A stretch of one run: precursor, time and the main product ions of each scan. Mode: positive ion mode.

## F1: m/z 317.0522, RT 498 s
m/z;I(rel)
302.0434;100
303.0425;27
274.0493;15
304.0516;13
185.0368;7

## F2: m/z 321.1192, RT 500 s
m/z;I(rel)
97.0284;100
146.0727;92
197.0945;85
164.0811;78
215.1047;72
261.1102;68
243.1041;49
169.1004;47
225.0940;46
149.0586;45

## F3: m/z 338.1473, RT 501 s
m/z;I(rel)
261.1111;100
97.0286;75
243.1016;62
164.0845;61
175.0390;51
197.0971;49
207.0656;45
215.1074;40
146.0740;38
163.0760;32

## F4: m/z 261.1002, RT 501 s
m/z;I(rel)
146.0715;100
119.0852;58
118.0764;50
117.0695;43
105.0700;30
169.1014;29
145.0654;27
197.0965;25
97.0292;23
121.0633;22

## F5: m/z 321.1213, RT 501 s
m/z;I(rel)
146.0725;100
164.0824;82
261.1118;69
97.0280;69
197.0956;68
169.1009;60
243.1003;52
215.1061;51
119.0854;47
163.0748;41

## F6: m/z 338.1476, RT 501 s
m/z;I(rel)
261.1122;100
164.0834;67
243.1015;64
215.1068;49
146.0723;49
197.0956;44
97.0296;36
225.0916;30
163.0737;29
169.1036;20

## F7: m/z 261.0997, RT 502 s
m/z;I(rel)
146.0729;100
119.0855;63
118.0770;43
117.0694;36
169.1011;35
145.0646;32
97.0280;30
105.0705;27
91.0528;24
149.0593;21

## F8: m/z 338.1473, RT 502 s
m/z;I(rel)
261.1134;100
164.0825;52
243.1012;49
146.0721;47
197.0960;46
215.1061;46
169.1012;38
97.0286;37
163.0776;31
225.0912;26

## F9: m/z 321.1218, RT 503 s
m/z;I(rel)
146.0725;100
164.0829;79
197.0961;77
261.1119;65
169.1014;60
97.0282;56
215.1062;56
243.1017;55
163.0753;42
119.0854;39

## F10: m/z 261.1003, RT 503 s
m/z;I(rel)
146.0725;100
119.0850;62
118.0769;46
117.0696;33
105.0697;30
169.1009;30
145.0652;29
91.0536;25
97.0285;24
197.0952;19

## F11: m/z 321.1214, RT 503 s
m/z;I(rel)
146.0723;100
164.0828;77
197.0964;75
261.1119;66
169.1012;61
215.1063;56
97.0284;51
243.1023;50
163.0753;44
119.0854;40

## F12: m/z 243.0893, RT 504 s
m/z;I(rel)
169.0995;100
118.0771;92
117.0704;69
154.0782;65
197.0976;64
105.0712;51
182.0729;50
129.0694;47
141.0731;46
146.0695;45

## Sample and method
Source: Eremophila gibbifolia
MS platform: micrOTOF-Q II
Preparation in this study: Leaf material extracted (weight normalised), 50% acetonitrile extract, LC-MS/MS on micrOTOF-Q II, used for feature-based molecular networking.
Material: leaf extract
Setting: southeastern temperate
Phylogenetic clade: ag
Dataset: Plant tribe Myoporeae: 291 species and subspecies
